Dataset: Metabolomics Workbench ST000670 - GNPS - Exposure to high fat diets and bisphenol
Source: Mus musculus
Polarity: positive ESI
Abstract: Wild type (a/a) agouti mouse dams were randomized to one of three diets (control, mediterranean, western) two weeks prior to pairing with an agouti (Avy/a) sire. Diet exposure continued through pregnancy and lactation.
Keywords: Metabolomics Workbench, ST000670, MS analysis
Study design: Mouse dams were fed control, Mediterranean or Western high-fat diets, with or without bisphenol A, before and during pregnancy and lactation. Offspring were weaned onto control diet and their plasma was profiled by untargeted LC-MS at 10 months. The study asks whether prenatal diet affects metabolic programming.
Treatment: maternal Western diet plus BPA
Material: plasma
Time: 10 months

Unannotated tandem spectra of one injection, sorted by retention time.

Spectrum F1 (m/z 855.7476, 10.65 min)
552.505[8]  553.509[10]  554.510[8]  577.519[3]  578.519[13]  579.524[26]  580.529[22]  673.589[5]  853.792[51]  855.737[100]

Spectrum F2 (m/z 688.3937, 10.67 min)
133.083[13]  133.096[11]  147.114[4]  305.242[16]  369.348[100]  383.361[7]  384.371[11]  503.299[33]

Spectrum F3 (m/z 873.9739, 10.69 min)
551.501[37]  575.501[11]  576.504[5]  577.517[100]  579.535[1]  600.504[3]  601.516[8]  786.593[2]  850.783[56]  856.740[2]

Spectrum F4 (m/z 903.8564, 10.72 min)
576.506[10]  601.518[16]  602.522[24]  603.533[84]  604.536[100]  605.550[19]  606.552[27]  629.550[10]  630.553[18]  886.793[13]

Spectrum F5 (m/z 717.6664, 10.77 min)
135.116[2]  147.116[3]  161.131[3]  175.147[2]  243.209[2]  259.241[2]  369.352[95]  370.355[100]  690.617[3]  700.609[2]

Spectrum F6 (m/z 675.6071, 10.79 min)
287.234[2]  303.229[5]  305.247[13]  369.349[3]  371.364[3]  616.176[9]  671.572[100]  675.604[47]

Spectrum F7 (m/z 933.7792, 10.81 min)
575.500[2]  577.519[4]  589.519[2]  591.533[11]  593.549[3]  603.534[6]  605.546[1]  617.549[6]  890.813[26]  933.788[100]

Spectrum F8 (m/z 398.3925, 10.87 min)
135.116[5]  147.116[10]  149.131[4]  161.131[10]  162.135[5]  175.147[7]  203.180[4]  273.257[4]  383.327[12]  383.366[100]

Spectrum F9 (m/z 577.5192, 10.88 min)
147.116[3]  161.130[4]  162.136[2]  215.178[4]  243.212[4]  288.277[3]  383.328[7]  383.368[48]  398.385[100]  577.517[45]

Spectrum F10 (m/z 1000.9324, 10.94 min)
88.112[15]  603.536[2]  633.590[2]  646.579[1]  648.595[1]  930.839[1]  945.862[13]  971.874[51]  971.951[1]  1000.925[100]

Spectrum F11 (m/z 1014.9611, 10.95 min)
102.128[7]  579.541[1]  871.778[2]  945.854[3]  945.878[2]  971.791[3]  971.872[22]  997.748[2]  1000.924[100]  1001.814[2]

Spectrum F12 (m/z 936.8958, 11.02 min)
88.112[11]  577.515[21]  591.531[11]  593.551[29]  605.550[10]  619.565[23]  633.578[7]  892.779[26]  892.834[100]  936.887[55]

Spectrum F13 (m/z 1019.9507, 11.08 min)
369.351[58]  575.503[5]  619.564[5]  621.582[7]  645.581[6]  737.695[4]  758.565[4]  918.836[48]  937.823[4]  1019.950[100]

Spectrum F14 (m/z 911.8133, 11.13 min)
577.515[13]  579.533[1]  599.501[1]  605.551[5]  607.564[11]  633.581[14]  655.567[1]  906.766[1]  906.844[25]  911.803[100]

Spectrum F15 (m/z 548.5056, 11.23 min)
149.057[5]  167.068[3]  205.119[2]  413.266[3]  419.351[12]  475.416[13]  478.252[3]  478.386[100]  531.402[2]  548.502[10]

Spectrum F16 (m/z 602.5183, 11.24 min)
88.113[35]  419.351[27]  475.411[46]  478.384[100]  531.395[4]  548.369[3]  548.378[5]  548.419[3]  548.497[13]  602.512[70]

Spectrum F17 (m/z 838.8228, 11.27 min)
184.073[34]  369.349[12]  537.523[15]  551.506[7]  565.554[98]  579.537[4]  666.625[4]  758.570[100]  806.569[78]  821.795[14]

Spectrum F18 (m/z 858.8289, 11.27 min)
537.526[5]  559.547[18]  561.561[21]  565.555[30]  758.572[17]  806.565[17]  838.620[9]  838.778[10]  843.778[100]  858.824[45]

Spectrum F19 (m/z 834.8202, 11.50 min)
184.072[22]  535.544[14]  561.558[13]  563.577[2]  651.520[1]  758.567[17]  775.510[2]  810.596[100]  834.821[19]

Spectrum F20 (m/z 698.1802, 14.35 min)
498.154[2]  521.138[11]  579.146[1]  582.170[2]  594.168[8]  612.179[4]  626.163[5]  638.160[2]  656.168[100]  698.178[44]

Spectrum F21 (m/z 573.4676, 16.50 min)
59.062[30]  182.189[1]  183.194[1]  356.290[2]  413.269[3]  415.271[2]  427.099[1]  443.925[1]  471.191[4]  573.466[100]

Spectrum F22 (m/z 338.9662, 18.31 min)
177.005[17]  195.017[58]  198.987[12]  237.029[25]  237.062[14]  274.973[44]  276.197[12]  279.074[17]  292.984[100]  338.967[42]
